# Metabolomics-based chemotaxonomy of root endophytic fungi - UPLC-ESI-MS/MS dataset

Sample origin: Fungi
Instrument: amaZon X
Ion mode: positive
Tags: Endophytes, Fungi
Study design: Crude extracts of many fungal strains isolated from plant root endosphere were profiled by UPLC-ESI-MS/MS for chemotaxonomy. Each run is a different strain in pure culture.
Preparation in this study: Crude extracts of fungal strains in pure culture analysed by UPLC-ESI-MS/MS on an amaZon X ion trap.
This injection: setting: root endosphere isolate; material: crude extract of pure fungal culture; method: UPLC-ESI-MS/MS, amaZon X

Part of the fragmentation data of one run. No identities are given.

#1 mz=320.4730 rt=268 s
159.0770;5.6
161.9399;18.0
165.0135;4.3
189.9722;5.3
227.0221;3.4
259.0259;4.6
260.9850;4.7
263.0527;3.5
270.9906;4.4
272.0877;6.0
273.0670;8.0
274.0329;4.8
274.9714;3.3
277.2131;3.8
280.1157;3.6
284.1440;3.4
290.0367;100.0
290.9368;6.3
298.1646;5.4
301.1857;12.7
302.0974;3.4
302.9930;7.7

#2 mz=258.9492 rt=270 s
112.9905;15.4
125.0838;12.8
139.0532;11.6
147.1149;8.8
159.0772;10.0
165.8653;14.7
177.1015;24.1
186.0531;11.4
187.0157;100.0
197.1468;18.7
200.9280;10.6
202.9352;13.5
219.1469;14.0
226.0531;10.7
229.0842;9.4
235.7373;45.9
236.9304;12.1
238.9522;35.2
239.1836;32.7
239.9824;42.9
241.0979;22.5
257.2925;38.5

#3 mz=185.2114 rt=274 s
122.9282;43.8
123.9904;17.6
142.0843;22.5
142.9536;24.8
149.0846;6.7
159.9605;50.6
170.0219;100.0

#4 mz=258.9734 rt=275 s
103.0219;12.8
125.0539;6.9
170.9906;5.5
173.8651;7.5
187.0677;100.0
188.0498;17.5
213.9903;7.6
218.1780;9.7
219.0930;22.2
220.9387;9.9
228.9183;17.6
231.1141;5.5
235.7403;9.5
238.9598;13.7
240.0519;51.6
241.0437;6.6
241.9906;16.6
243.8043;8.8
244.1095;9.7
250.3032;8.2
254.9275;5.4
257.1469;23.6

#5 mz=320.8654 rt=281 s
161.9389;20.3
180.9574;2.5
189.0547;2.1
189.9583;11.4
250.0847;3.1
259.1968;2.8
260.2419;2.4
262.8940;3.4
267.1427;2.4
272.0598;9.5
290.0416;100.0
291.0093;7.6
291.1857;2.5
297.8273;4.7
301.1768;3.3
302.1156;5.6
303.0432;6.6

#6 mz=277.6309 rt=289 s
123.1149;13.3
126.1469;23.0
136.9851;29.5
163.9906;12.6
171.0219;25.6
185.9908;19.9
194.9594;17.8
199.0527;11.4
206.9281;13.9
208.0359;70.0
220.0219;19.8
232.0073;27.8
232.9971;100.0
239.9909;28.5
244.9500;28.7
246.0498;15.1
249.2025;28.3
258.0211;59.0
259.1013;48.3
259.7435;15.6
260.0518;25.9
260.9004;17.4

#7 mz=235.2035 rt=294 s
100.9667;9.4
109.0218;5.3
121.1106;8.8
138.9889;4.6
144.1469;4.6
147.0672;3.8
148.8680;9.7
174.0216;7.1
175.1772;5.6
175.9284;4.0
186.8972;6.8
189.0009;8.3
190.9992;100.0
191.1182;11.7
193.0397;19.9
196.9909;5.1
199.1234;5.7
204.9283;4.4
207.0669;11.0
215.0703;15.4
216.9456;19.7
217.1446;5.0

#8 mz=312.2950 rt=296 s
117.0942;29.2
121.0657;24.1
143.0412;15.1
145.0386;100.0
162.0141;25.4
175.0138;13.3
176.0369;11.6
176.9964;42.4
187.9413;18.3
191.9957;24.2
203.0171;26.5
207.0322;11.3
212.0732;11.4
218.0256;26.5
219.0500;10.9
236.9966;13.0
256.0170;25.9
267.0066;10.6
268.1178;11.6
269.0843;11.0
293.1376;14.5
294.1206;13.2

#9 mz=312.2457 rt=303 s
109.0778;15.4
133.1223;15.1
151.0529;15.2
155.9325;13.9
156.1064;12.2
176.9986;10.3
185.1396;10.4
186.8970;10.3
199.9807;21.2
239.1156;17.6
251.1006;16.6
255.9501;79.5
266.1304;10.6
266.9843;19.6
271.2424;10.2
274.0842;10.2
277.1268;24.0
283.9756;15.6
293.0422;100.0
293.9951;10.9
294.7108;26.6
295.1202;43.3

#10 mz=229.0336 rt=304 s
125.0543;62.1
139.0844;12.3
164.9594;12.4
167.1610;4.7
180.9616;61.1
183.9572;6.2
186.7748;11.8
193.0829;7.0
201.2092;39.3
208.9659;100.0
209.0902;71.0
210.0346;90.8
211.2101;20.7
212.0781;3.0
226.7714;32.1

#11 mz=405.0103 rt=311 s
245.0726;13.2
247.1042;20.9
249.1231;5.4
263.1229;32.7
265.1408;9.7
297.0355;6.1
303.0032;9.1
324.1202;5.8
345.1207;16.6
347.9894;7.7
349.0543;69.6
350.0570;11.7
359.2075;5.9
362.0480;7.3
363.0407;38.0
366.9997;41.3
368.0414;11.4
371.0204;6.1
385.0724;84.0
386.0917;17.9
387.1110;100.0
388.1488;20.2

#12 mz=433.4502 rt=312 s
223.0796;16.2
317.0532;18.3
318.0674;14.1
335.1832;14.1
357.1407;13.4
357.8985;15.3
372.9023;13.6
375.1362;16.5
387.0431;15.4
388.9580;17.0
391.9974;14.7
396.1318;16.3
397.1039;27.2
399.0801;13.9
400.9315;17.7
414.1006;33.4
415.1663;70.0
415.9849;43.3
416.1562;15.7
417.0290;100.0
418.0927;13.3
425.1068;23.2

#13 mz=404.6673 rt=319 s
245.0860;8.5
247.1143;50.1
249.0659;33.5
263.0829;82.7
264.0826;13.2
265.1149;14.7
289.0467;10.3
317.0064;10.9
320.1292;13.1
331.1311;10.7
341.9875;10.9
342.9496;12.4
357.1499;15.9
358.1139;9.7
359.2655;7.3
367.1641;6.6
374.9946;8.8
385.0468;75.2
385.2971;6.0
386.0718;37.1
387.1285;100.0
388.1622;25.8

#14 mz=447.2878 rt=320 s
181.2126;4.9
209.1590;30.5
237.1016;100.0
238.1343;13.2
260.9723;4.3
265.1227;19.0
266.1122;3.2
279.0323;3.9
292.0616;2.9
329.1805;5.3
335.0531;3.7
343.1394;3.9
352.8098;3.1
368.9543;3.3
412.1425;5.1
412.9619;4.2
413.8969;3.2
427.9707;10.8
429.0935;26.3
429.3279;3.6
430.0775;11.6
431.1279;9.2

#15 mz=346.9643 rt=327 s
145.0583;9.0
159.1347;7.7
187.1244;28.1
189.1124;11.1
199.0819;20.4
201.0784;17.4
203.0996;8.8
221.0749;12.8
229.1286;8.3
247.0909;11.7
249.1313;8.2
265.0822;9.5
271.1573;8.8
283.1350;11.9
293.0910;17.7
301.1664;8.4
309.0834;13.8
311.1559;68.3
327.1197;42.7
328.1467;13.1
329.1206;100.0
329.2936;7.5

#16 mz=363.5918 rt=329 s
147.0190;12.2
161.1480;14.0
187.0459;21.8
197.0813;12.0
205.1432;15.2
211.0471;16.2
213.1169;12.0
221.0475;14.7
231.1025;11.5
267.0583;13.8
287.0370;20.5
290.0173;12.9
291.0772;16.6
309.1304;26.8
317.1046;15.7
326.1235;12.4
327.1528;68.2
329.1429;41.5
344.1301;42.7
345.1119;100.0
346.1039;34.1
347.1185;38.0

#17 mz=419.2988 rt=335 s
307.0179;5.4
324.0455;7.5
325.0332;2.6
362.0777;22.4
363.0595;100.0
364.0596;16.2
401.0695;5.0
402.0557;2.1
403.1148;7.8

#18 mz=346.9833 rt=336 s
123.1252;5.4
145.0257;11.2
173.1083;5.0
185.0259;5.6
187.0465;11.9
189.1047;12.9
199.1373;10.2
201.0945;16.4
203.0527;5.2
213.0312;5.4
221.0857;7.0
249.1021;6.2
265.1035;5.4
287.0910;5.9
293.0480;11.5
299.0454;6.4
309.1764;10.3
311.1145;28.4
327.1464;35.4
328.0971;13.9
329.1506;100.0
330.1715;19.4

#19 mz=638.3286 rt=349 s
245.9906;3.3
402.2719;3.7
478.0343;6.4
480.9703;3.1
503.9237;8.2
516.1157;2.8
520.2097;3.2
522.0024;10.6
526.8974;5.2
540.0105;7.1
557.9359;12.5
558.1768;3.1
559.0359;6.9
575.9912;9.4
578.7181;5.5
584.9786;7.2
594.8657;3.1
601.9300;24.2
602.9333;8.6
619.9442;100.0
620.9340;46.5
622.0350;5.4

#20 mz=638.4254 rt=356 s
261.1021;19.1
324.9855;21.2
399.0754;61.0
400.1245;19.1
401.1008;100.0
505.0331;14.7
538.9495;26.1
539.9739;15.1
556.9292;14.3
557.9464;39.2
574.8584;14.0
582.9198;25.7
583.8899;14.2
594.0068;18.3
594.9693;16.4
600.8958;25.2
601.9294;38.7
603.0673;18.6
618.9819;40.6
619.9520;97.4
621.0432;61.2
622.0175;26.1

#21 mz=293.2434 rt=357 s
171.1075;2.2
202.9837;2.8
213.0349;2.5
219.0615;3.3
224.9953;2.1
228.9946;5.4
231.1013;6.6
235.0501;2.3
239.0297;9.7
247.0521;4.8
248.0112;2.9
255.1676;3.4
257.0212;97.2
257.9777;10.1
273.0501;19.1
274.0952;5.8
275.0058;100.0
276.0360;9.1

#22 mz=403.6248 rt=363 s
180.9107;2.5
245.0501;4.4
249.0820;79.9
250.0900;9.1
263.1323;32.8
301.0901;3.9
318.9557;3.7
319.1732;5.3
339.0444;4.5
345.1259;16.7
346.0696;6.1
357.1651;100.0
358.1741;22.2
359.1719;4.2
367.0751;3.6
368.0709;3.0
373.1189;6.9
375.1941;2.9
384.1738;6.1
385.1338;61.2
386.0158;7.9
387.1474;19.0

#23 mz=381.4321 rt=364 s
131.1201;3.3
145.0889;3.7
173.0963;6.0
175.1324;2.1
191.0810;32.3
192.0811;4.5
193.1307;7.6
197.0664;3.1
211.1262;13.0
212.0815;2.9
277.0172;8.0
327.1617;5.7
328.0949;2.5
345.1530;15.7
346.0803;2.4
362.3896;2.1
363.1192;100.0
364.0988;26.5
365.1030;2.2

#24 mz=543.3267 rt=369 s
278.9861;6.9
324.9868;100.0
325.9701;20.0
326.9011;2.7
499.0782;9.7
514.9663;9.2
524.9685;10.5

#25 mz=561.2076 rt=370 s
251.0218;5.6
313.8615;5.4
324.9504;69.9
325.9554;13.7
452.9969;13.7
454.0110;11.6
471.0218;24.4
471.9555;7.6
480.9706;6.7
487.0167;8.1
496.9759;42.4
498.0242;14.0
499.0047;47.3
499.9488;7.0
506.9568;4.9
514.9944;69.0
515.9054;11.0
517.1078;7.9
525.0138;6.7
543.0047;100.0
543.5559;5.1
543.9529;23.3

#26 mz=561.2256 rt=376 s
296.9897;5.0
299.0644;6.5
324.9636;60.7
325.9610;11.1
453.0805;21.8
454.0978;6.3
471.0239;16.9
481.0470;11.8
487.0260;5.8
497.0189;26.5
498.0437;17.3
499.0038;34.1
500.0633;10.5
515.0065;61.2
515.9868;20.3
517.0436;14.9
524.0409;11.3
524.9381;9.1
542.1192;8.2
542.9688;100.0
543.9635;31.3
544.9401;12.0

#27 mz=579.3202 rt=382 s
443.0473;3.2
445.1047;3.6
458.9667;2.8
471.0699;9.4
472.1191;2.5
473.0441;4.9
487.0250;10.7
488.0084;4.5
498.9804;2.2
499.9663;2.2
504.9913;2.9
515.0032;9.1
516.0206;3.0
517.0347;3.8
532.9785;100.0
533.9590;27.3
534.9396;2.1
542.9681;2.7
560.9999;11.0
561.9621;5.0

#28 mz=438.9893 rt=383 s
261.1889;10.1
272.9708;67.1
273.9849;19.0
281.1192;18.0
323.1546;10.8
337.0745;9.7
375.0049;13.8
377.0162;9.1
378.9903;20.0
380.9528;11.2
393.0648;11.9
397.0714;26.9
401.0492;18.5
403.1631;55.9
404.1969;14.6
405.1811;100.0
406.1529;25.2
407.2220;10.3
419.1486;96.5
420.0837;42.1
421.0437;80.6
422.0731;24.5

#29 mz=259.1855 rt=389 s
123.0482;24.9
156.9901;29.7
161.0219;100.0
187.1464;26.2
189.0390;6.5
202.0529;33.3
213.0823;15.9
240.8797;60.3
241.0530;48.3

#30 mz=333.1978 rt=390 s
262.9424;6.2
272.9135;2.5
287.0161;3.0
288.9410;100.0
289.9860;28.8
303.9314;5.8
305.0036;95.8
306.0013;10.6
306.9524;5.7
307.9888;2.1
312.9948;2.0
314.1102;2.3
315.0311;4.6
316.0504;2.8
